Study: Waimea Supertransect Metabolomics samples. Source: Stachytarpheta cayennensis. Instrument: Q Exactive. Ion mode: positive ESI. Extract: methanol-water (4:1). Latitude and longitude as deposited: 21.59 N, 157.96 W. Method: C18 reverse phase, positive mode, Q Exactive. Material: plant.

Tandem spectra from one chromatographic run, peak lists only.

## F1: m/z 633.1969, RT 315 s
98.9514:55 105.0703:54 159.0438:387 171.1145:59 173.0230:749 177.0544:226 189.0544:743 190.0624:170 191.0341:127 191.0702:935 192.0778:999 205.0493:491 219.0646:55 284.8983:53 361.0714:101 363.0850:294 377.1032:59 393.0967:370

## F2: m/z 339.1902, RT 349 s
100.9772:9 104.8978:9 176.0390:9 209.0953:13 219.9628:9 269.1122:110 270.3392:10 321.1798:156 339.1902:999

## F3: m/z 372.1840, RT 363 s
205.0672:55 214.2313:55 241.1485:60 243.0902:124 283.2613:77 331.1570:999 349.1685:227

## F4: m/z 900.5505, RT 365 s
81.0343:158 81.0708:63 83.0865:140 95.0501:58 95.0864:52 147.9713:54 175.1119:62 193.1232:180 243.0058:48 257.2480:75 267.1585:970 267.1859:50 272.0401:50 309.6818:57 313.2733:999 505.3891:378 664.1966:51 776.7382:52

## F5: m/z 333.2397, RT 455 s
75.9997:40 83.0862:132 85.0289:107 309.6828:36 309.7229:82 333.2394:999

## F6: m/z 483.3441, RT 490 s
83.8915:52 131.9406:51 165.0884:999 197.7845:58 248.0642:61 275.8613:63 311.2695:60 337.2502:76 366.2889:135 395.2925:110 396.2989:136 465.3323:330 483.3468:262

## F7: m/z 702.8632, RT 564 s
90.9771:528 158.9639:644 195.0153:31 196.1852:31 226.9514:999 326.2585:36 329.1755:32 353.0870:37 362.9236:185

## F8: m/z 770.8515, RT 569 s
90.9771:524 151.9096:51 152.9980:35 158.9639:682 226.9510:999 226.9718:54 229.2186:42 230.9953:48 242.1425:40 294.9385:49 309.7155:64 321.2166:44 362.9267:149 463.4862:49

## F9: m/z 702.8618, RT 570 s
90.9770:490 158.9639:599 226.9512:999 294.9396:33 362.9271:144

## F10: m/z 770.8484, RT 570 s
90.9771:608 114.9971:39 158.9639:679 226.9513:999 246.1309:49 362.9259:150 430.9144:40 446.3069:41 536.5508:41 638.3043:49

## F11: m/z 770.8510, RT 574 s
90.9771:670 158.9640:777 226.9513:999 284.1594:34 362.9257:159 372.9763:31

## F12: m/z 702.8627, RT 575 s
90.9771:543 158.9639:688 226.9512:999 294.9401:35 362.9260:128

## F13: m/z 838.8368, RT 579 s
90.9771:511 158.9641:639 226.9512:999 362.9276:175 430.9142:83

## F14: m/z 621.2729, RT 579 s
185.9326:48 257.2498:49 275.2347:52 407.0341:55 474.2038:73 487.2174:58 533.2540:104 561.2481:643 621.2739:999

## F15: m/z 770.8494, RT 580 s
90.9771:538 158.9639:649 226.9512:999 294.9389:50 362.9259:136 430.9143:50

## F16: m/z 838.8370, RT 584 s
90.9770:496 158.9639:624 226.9511:999 294.9374:47 362.9255:166 430.9146:88

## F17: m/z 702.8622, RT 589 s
90.9771:542 158.9639:669 226.9512:999 294.9365:34 362.9257:128

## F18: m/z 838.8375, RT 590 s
90.9771:488 158.9639:685 226.9513:999 294.9385:41 362.9261:215 430.9146:107

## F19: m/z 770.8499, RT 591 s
90.9771:612 158.9639:655 226.9512:999 294.9394:35 362.9261:158 430.9132:71

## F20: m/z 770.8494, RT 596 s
90.9771:500 158.9639:643 226.9512:999 294.9399:33 362.9261:124 430.9135:49

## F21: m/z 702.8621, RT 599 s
90.9770:560 158.9639:713 226.9511:999 362.9254:137

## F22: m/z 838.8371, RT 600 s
90.9770:453 158.9639:653 226.9511:999 294.9397:33 362.9251:201 430.9150:116

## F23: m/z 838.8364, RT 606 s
90.9770:437 158.9639:650 226.9512:999 294.9398:33 362.9261:172 430.9124:111

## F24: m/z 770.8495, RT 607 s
90.9770:496 158.9639:638 226.9512:999 362.9256:116 430.9135:72

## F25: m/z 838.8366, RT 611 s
90.9771:446 158.9639:672 226.9513:999 362.9254:174 430.9127:80

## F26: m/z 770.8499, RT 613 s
90.9771:470 158.9639:620 226.9512:999 362.9262:122 430.9138:45

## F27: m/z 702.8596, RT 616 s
90.9771:587 158.9639:680 226.9512:999 362.9254:112

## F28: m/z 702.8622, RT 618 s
90.9771:525 158.9640:618 226.9513:999 362.9253:137

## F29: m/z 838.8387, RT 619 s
90.9771:532 158.9640:597 226.9512:999 294.9372:31 362.9266:163 430.9133:88

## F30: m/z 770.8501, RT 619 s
90.9770:576 158.9639:645 226.9511:999 294.9389:41 362.9271:136 430.9165:31

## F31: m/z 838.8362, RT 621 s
90.9771:468 158.9640:670 226.9512:999 294.9383:36 362.9254:170 430.9141:94

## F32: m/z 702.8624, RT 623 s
90.9771:530 158.9639:658 226.9513:999 362.9256:117

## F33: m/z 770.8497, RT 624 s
90.9771:530 158.9640:654 226.9512:999 362.9254:113 430.9144:56

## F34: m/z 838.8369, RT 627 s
90.9770:464 158.9640:637 226.9513:999 362.9254:111 430.9129:95

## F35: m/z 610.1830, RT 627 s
91.0578:365 149.0446:318 167.0554:192 200.9525:148 221.0846:384 225.0423:91 226.1624:65 239.0948:453 268.9775:250 281.0508:135 285.0094:746 299.0609:445 309.6878:73 344.9748:69 355.0697:999 415.0351:69 418.9950:86 550.2804:367

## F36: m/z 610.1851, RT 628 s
88.8946:41 91.0577:317 114.0737:71 149.0450:175 167.0558:146 200.9525:108 221.0842:330 239.0946:329 260.2457:50 268.9792:172 281.0515:125 285.0096:654 299.0618:391 315.1281:42 355.0697:999 534.3536:41 550.2776:75

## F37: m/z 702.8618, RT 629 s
90.9771:558 158.9639:664 226.9512:999 362.9256:149

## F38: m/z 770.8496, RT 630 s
90.9770:545 158.9638:705 226.9512:999 362.9265:117 430.9127:53

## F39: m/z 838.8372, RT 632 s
90.9771:435 158.9639:632 226.9285:53 226.9511:999 294.9391:37 362.9255:175 430.9136:90

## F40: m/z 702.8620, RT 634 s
90.9771:515 158.9639:659 226.9512:999 294.9377:42 362.9259:122

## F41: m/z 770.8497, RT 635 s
90.9771:557 158.9639:660 226.9512:999 362.9241:121 430.9127:54

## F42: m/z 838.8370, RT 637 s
90.9771:530 158.9639:600 226.9512:999 294.9410:33 362.9261:159 430.9149:89

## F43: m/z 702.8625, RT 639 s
90.9770:550 158.9638:658 226.9511:999 362.9256:131

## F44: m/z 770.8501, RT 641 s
90.9771:543 158.9639:645 226.9512:999 362.9255:125 430.9124:75

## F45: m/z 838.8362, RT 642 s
90.9771:431 158.9638:659 226.9513:999 302.1225:31 362.9272:172 430.9120:79 565.5078:31

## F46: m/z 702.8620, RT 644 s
90.9771:536 158.9639:624 226.9511:999 294.9388:31 362.9250:117

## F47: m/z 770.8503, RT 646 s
90.9770:537 158.9639:641 226.9512:999 294.9384:32 362.9240:130 430.9136:47

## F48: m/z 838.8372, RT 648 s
90.9770:488 158.9639:699 180.7831:31 226.9512:999 296.0892:44 362.9279:166 430.9124:76 508.5661:39 646.2181:32

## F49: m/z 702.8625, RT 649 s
90.9771:540 158.9640:670 226.9512:999 294.9384:32 362.9268:133 430.9122:35

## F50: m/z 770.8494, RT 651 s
90.9771:524 91.9468:31 158.9639:631 226.9511:999 311.1194:31 362.9259:129 430.9156:36

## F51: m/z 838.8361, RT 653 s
90.9771:461 158.9639:641 184.8380:40 226.9510:999 307.1350:44 362.9251:153 430.9138:48 566.9781:44 586.7131:50 676.2564:37 712.2000:52 749.7750:43

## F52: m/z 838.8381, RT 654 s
90.9771:448 110.8760:39 158.9637:584 226.9512:999 226.9729:77 244.8710:40 279.2600:39 294.9409:67 309.6860:54 362.9269:141 430.9133:79 503.4486:48

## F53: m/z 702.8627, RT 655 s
90.9771:522 158.9639:748 226.9512:999 362.9271:107

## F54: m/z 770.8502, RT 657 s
90.9771:520 158.9641:509 226.9511:999 294.9401:31 362.9270:132 430.9154:49 507.3752:35 548.8887:34 555.7432:40

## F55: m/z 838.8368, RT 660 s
90.9771:616 95.0638:52 96.0351:65 158.9639:677 226.9512:999 234.0589:57 362.9267:135 411.1731:65 430.9121:74

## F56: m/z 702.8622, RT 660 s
90.9771:584 158.9640:654 226.9512:999 362.9256:140

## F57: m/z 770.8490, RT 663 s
90.9770:590 129.0674:39 158.9638:742 226.9511:999 239.2942:38 328.9826:45 362.9261:108 425.6971:49 663.2529:56

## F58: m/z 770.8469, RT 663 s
78.0802:33 81.8891:30 90.9770:440 158.9639:642 226.9512:999 226.9725:71 236.2688:40 262.7203:37 309.7294:44 362.9253:97 430.9149:80

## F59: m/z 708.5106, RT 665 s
168.9479:56 327.0791:228 327.3496:58 383.1410:347 439.2025:652 447.0029:59 495.2654:999 551.3289:586 607.3895:611 646.7043:58 663.4474:252

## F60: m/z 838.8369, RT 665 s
90.9770:446 158.9639:566 226.9508:999 266.1803:52 362.9266:144 450.1737:63

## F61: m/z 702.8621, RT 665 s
90.9771:629 158.9639:683 226.9284:48 226.9511:999 362.9262:140

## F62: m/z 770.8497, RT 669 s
90.9771:606 158.9639:762 197.8063:40 220.8619:41 226.9512:999 285.2179:37 309.6889:45 362.9264:155 374.1189:38 430.9156:93

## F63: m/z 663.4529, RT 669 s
312.1218:39 327.0768:385 383.1397:366 439.2028:603 495.2650:999 551.3279:479 607.3911:205

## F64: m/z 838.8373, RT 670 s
90.9771:441 135.9666:50 158.9639:705 226.9513:999 362.9269:124 430.9156:113

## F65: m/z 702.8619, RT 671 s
90.9771:572 158.9638:701 226.9512:999 294.9401:32 362.9252:125

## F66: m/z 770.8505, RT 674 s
90.9770:560 110.0151:32 129.1735:32 158.9639:727 226.9512:999 294.9413:42 309.6761:36 336.1292:35 362.9250:112 430.9163:50

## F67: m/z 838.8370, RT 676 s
90.9770:542 133.9245:52 158.9638:620 226.9512:999 294.9384:81 362.9262:191 397.7353:53 430.9139:66 539.8445:47 833.3382:55

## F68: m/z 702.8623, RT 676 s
90.9771:643 158.9640:714 226.9513:999 294.9387:31 362.9263:167 430.9120:41

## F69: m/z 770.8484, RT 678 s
90.9771:585 158.9639:632 226.9512:999 362.9255:148 406.7126:36 430.9129:45 441.3565:34

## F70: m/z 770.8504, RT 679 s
90.9771:504 158.9639:598 226.9512:999 362.9255:107 430.9129:44

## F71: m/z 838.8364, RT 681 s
90.9770:434 158.9640:784 226.9511:999 291.8053:51 294.9378:54 309.6700:50 362.9265:109 430.9137:82

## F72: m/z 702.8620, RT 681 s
90.9771:528 158.9639:619 226.9512:999 362.9258:105

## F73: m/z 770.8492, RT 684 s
90.9771:581 158.9639:659 226.9513:999 294.9377:33 362.9244:138 430.9120:59 623.1558:32

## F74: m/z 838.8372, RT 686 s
90.9771:430 158.9639:677 226.9513:999 309.6979:42 362.9288:177 430.9137:96 520.8775:36
